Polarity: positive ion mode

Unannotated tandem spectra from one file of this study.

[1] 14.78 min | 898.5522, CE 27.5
strong (>30%): 86.0962 146.9814
medium (5-30%): 184.0736 647.4942

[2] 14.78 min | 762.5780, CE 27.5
strong (>30%): 184.0731 185.0767 186.0774
medium (5-30%): 86.0963 124.9998 187.0810
weak (<5%): 60.0810 87.0996 127.0041 188.0816 385.2722

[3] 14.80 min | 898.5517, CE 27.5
strong (>30%): 86.0962 146.9814
medium (5-30%): 98.3455

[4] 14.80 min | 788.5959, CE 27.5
strong (>30%): 184.0730 185.0766 186.0774
medium (5-30%): 86.0962 87.0996 120.9659 124.9996 146.9814 164.0079 187.0811
weak (<5%): 60.0809 71.0728 95.0853 127.0038

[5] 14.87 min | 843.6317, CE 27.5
strong (>30%): 184.0730
medium (5-30%): 86.0962
weak (<5%): 60.0808 124.9996 146.9814 185.0766

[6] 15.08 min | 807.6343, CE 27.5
strong (>30%): 184.0730
medium (5-30%): 86.0962 124.9995 185.0766
weak (<5%): 60.0809

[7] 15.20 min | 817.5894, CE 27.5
strong (>30%): 184.0731
medium (5-30%): 86.0963 120.9659 124.9996 146.9815
weak (<5%): 57.0701 60.0810 67.0543 69.0698 71.0728 81.0699 83.0854 95.0853 97.1012 164.0081

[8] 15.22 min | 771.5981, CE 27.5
strong (>30%): 184.0730
medium (5-30%): 86.0962 124.9996
weak (<5%): 60.0809 185.0765 186.0775

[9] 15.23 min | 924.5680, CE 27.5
strong (>30%): 86.0962 146.9815 673.5141
medium (5-30%): 71.0729 797.4979 856.5723

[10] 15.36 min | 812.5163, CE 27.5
strong (>30%): 184.0730
medium (5-30%): 86.0962 124.9995 185.0765 186.0774
weak (<5%): 60.0809 87.0994 167.9795

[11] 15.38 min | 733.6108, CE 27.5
strong (>30%): 184.0730
medium (5-30%): 86.0962 124.9996
weak (<5%): 60.0809

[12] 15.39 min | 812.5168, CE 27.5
strong (>30%): 184.0730
medium (5-30%): 86.0962 124.9995 185.0766 186.0775
weak (<5%): 60.0810 87.0994 167.9795

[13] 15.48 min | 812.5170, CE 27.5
strong (>30%): 184.0731
medium (5-30%): 86.0963 124.9996 185.0766 186.0775
weak (<5%): 60.0809 87.0996

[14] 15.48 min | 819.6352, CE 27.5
strong (>30%): 184.0731
medium (5-30%): 86.0963 124.9996
weak (<5%): 60.0809 146.9816 185.0770

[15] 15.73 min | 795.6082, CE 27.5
strong (>30%): 184.0730
medium (5-30%): 86.0962 124.9996 146.9815 185.0766
weak (<5%): 60.0809

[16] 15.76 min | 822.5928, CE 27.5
strong (>30%): 184.0730
medium (5-30%): 124.9996 146.9815 185.0766 649.5153 650.5186 773.5071 774.5111 810.5972 811.6017
weak (<5%): 196.0728 651.5229 775.5128

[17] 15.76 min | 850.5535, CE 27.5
strong (>30%): 86.0962 146.9814 184.0731
medium (5-30%): 185.0768 599.4958

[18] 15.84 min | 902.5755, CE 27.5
strong (>30%): 86.0962 146.9814

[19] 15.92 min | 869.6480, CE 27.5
strong (>30%): 184.0731
medium (5-30%): 86.0962
weak (<5%): 102.1274 124.9998 185.0767

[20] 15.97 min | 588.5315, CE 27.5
strong (>30%): 588.5306

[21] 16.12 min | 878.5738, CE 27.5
strong (>30%): 86.0962 146.9815

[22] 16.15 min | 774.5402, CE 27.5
strong (>30%): 184.0731
medium (5-30%): 86.0962 120.9659 124.9997 164.0081
weak (<5%): 60.0809 67.0542 79.0541 81.0698 93.0697 146.9813 185.0764

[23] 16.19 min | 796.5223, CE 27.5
strong (>30%): 184.0730
medium (5-30%): 86.0962 124.9996
weak (<5%): 60.0809 146.9815 185.0771

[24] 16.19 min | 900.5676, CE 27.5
strong (>30%): 86.0963 146.9814
medium (5-30%): 71.0729 649.5134 773.5004 832.5729

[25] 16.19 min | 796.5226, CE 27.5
strong (>30%): 184.0731
medium (5-30%): 86.0963 124.9997
weak (<5%): 60.0809 146.9814 185.0766

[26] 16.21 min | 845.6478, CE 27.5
strong (>30%): 184.0731
medium (5-30%): 86.0962 124.9995
weak (<5%): 60.0809 146.9812 185.0764

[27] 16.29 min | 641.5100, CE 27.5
strong (>30%): 641.5091
medium (5-30%): 81.0696 355.3194 385.2706

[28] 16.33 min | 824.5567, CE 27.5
strong (>30%): 184.0730
medium (5-30%): 86.0962 124.9996
weak (<5%): 60.0810 71.0729 146.9815 162.9555 185.0765 222.0886

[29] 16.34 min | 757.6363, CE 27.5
strong (>30%): 184.0730
medium (5-30%): 86.0962 124.9995 146.9814 264.2681
weak (<5%): 60.0809 265.2713

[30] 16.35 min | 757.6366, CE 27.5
strong (>30%): 184.0730
medium (5-30%): 86.0962 124.9996 146.9815 264.2679
weak (<5%): 60.0809 265.2714

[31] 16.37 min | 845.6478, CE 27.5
strong (>30%): 184.0730
medium (5-30%): 86.0962 124.9995
weak (<5%): 60.0809 146.9815 185.0766

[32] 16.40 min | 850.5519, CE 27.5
strong (>30%): 86.0962 146.9814 184.0731
medium (5-30%): 71.0728 124.9996 162.9556 185.0768 186.0780 599.4971
weak (<5%): 782.5602

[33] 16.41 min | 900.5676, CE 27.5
strong (>30%): 86.0962 146.9815
medium (5-30%): 71.0728 649.5169

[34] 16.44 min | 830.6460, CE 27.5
strong (>30%): 184.0730
medium (5-30%): 86.0962 146.9814 185.0762 830.6390

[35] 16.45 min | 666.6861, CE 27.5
strong (>30%): 102.1275
weak (<5%): 60.0809 103.1308

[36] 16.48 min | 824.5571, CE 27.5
strong (>30%): 184.0730
medium (5-30%): 86.0962 124.9995
weak (<5%): 60.0809 146.9814 162.9559 185.0763 222.0874

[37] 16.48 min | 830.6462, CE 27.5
strong (>30%): 184.0730
medium (5-30%): 86.0962 146.9815 185.0763 830.6366

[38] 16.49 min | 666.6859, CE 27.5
strong (>30%): 102.1275
weak (<5%): 60.0809 103.1307

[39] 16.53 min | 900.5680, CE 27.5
strong (>30%): 86.0963 146.9814
medium (5-30%): 71.0728 649.5150

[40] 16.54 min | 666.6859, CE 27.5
strong (>30%): 102.1275
weak (<5%): 60.0809 103.1307

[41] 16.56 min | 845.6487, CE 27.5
strong (>30%): 184.0730
medium (5-30%): 86.0962
weak (<5%): 60.0810 124.9997 146.9814 185.0761

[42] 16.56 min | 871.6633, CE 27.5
strong (>30%): 184.0731
medium (5-30%): 86.0963 124.9995
weak (<5%): 146.9815 185.0766

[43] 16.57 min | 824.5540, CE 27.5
strong (>30%): 184.0730
medium (5-30%): 124.9996 697.4744 756.5488 765.4800
weak (<5%): 146.9814 162.9556 185.0764 222.0887 573.4835 683.5878 757.5534

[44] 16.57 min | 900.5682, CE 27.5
strong (>30%): 86.0963 146.9813
medium (5-30%): 71.0730 649.5108

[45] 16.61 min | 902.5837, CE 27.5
strong (>30%): 86.0962 146.9815
medium (5-30%): 71.0728 651.5314 775.5204 834.5911
weak (<5%): 81.0698 95.0852

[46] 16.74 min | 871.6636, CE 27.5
strong (>30%): 184.0730
medium (5-30%): 86.0962 124.9996
weak (<5%): 146.9815 185.0768

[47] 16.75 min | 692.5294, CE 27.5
strong (>30%): 184.0730 692.5278
medium (5-30%): 86.0962 124.9993 352.2325 355.2599

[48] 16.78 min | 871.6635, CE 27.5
strong (>30%): 184.0730
medium (5-30%): 86.0962 124.9994
weak (<5%): 185.0777

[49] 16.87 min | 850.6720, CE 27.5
strong (>30%): 86.0962 146.9814 184.0730
medium (5-30%): 599.4964

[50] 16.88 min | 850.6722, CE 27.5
strong (>30%): 86.0962 146.9813 184.0731
medium (5-30%): 124.9998 162.9555 185.0769 850.6735

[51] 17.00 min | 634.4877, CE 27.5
strong (>30%): 90.9762 158.9637 226.9507

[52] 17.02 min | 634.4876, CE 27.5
strong (>30%): 69.0446 90.9765 95.0851 158.9636 226.9506

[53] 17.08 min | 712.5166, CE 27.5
strong (>30%): 90.9764 102.1276 644.5278

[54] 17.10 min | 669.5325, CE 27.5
strong (>30%): 669.5356
medium (5-30%): 59.0605 98.3445

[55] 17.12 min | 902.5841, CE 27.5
strong (>30%): 86.0962 146.9816
medium (5-30%): 98.3429 651.5256

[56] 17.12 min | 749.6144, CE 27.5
strong (>30%): 184.0730
medium (5-30%): 86.0962 124.9996 185.0766 186.0775
weak (<5%): 60.0809 87.0995 146.9814 187.0809

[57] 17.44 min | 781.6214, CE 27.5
strong (>30%): 86.0962 184.0730
medium (5-30%): 124.9995 146.9814 390.3077
weak (<5%): 57.0701 60.0809 67.0543 71.0729 71.0854 79.0539 81.0697 85.1010 95.0853 389.3048 392.2934

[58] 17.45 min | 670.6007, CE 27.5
strong (>30%): 670.6047
medium (5-30%): 98.3443

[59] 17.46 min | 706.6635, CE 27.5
strong (>30%): 60.0558 184.0730
medium (5-30%): 59.0605
weak (<5%): 60.0809 61.0559 86.0962 124.9996 262.2517 264.2679 265.2726

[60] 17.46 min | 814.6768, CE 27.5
strong (>30%): 184.0730
medium (5-30%): 86.0962 124.9996 185.0766
weak (<5%): 60.0809 186.0775

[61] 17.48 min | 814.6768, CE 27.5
strong (>30%): 184.0731
medium (5-30%): 86.0963 124.9996 185.0768
weak (<5%): 60.0810 186.0775

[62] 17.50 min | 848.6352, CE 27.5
strong (>30%): 184.0730
medium (5-30%): 86.0962 124.9993 146.9814 185.0765
weak (<5%): 60.0809

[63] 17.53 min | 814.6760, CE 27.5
strong (>30%): 184.0731
medium (5-30%): 86.0962 124.9996 185.0766
weak (<5%): 60.0809 186.0775
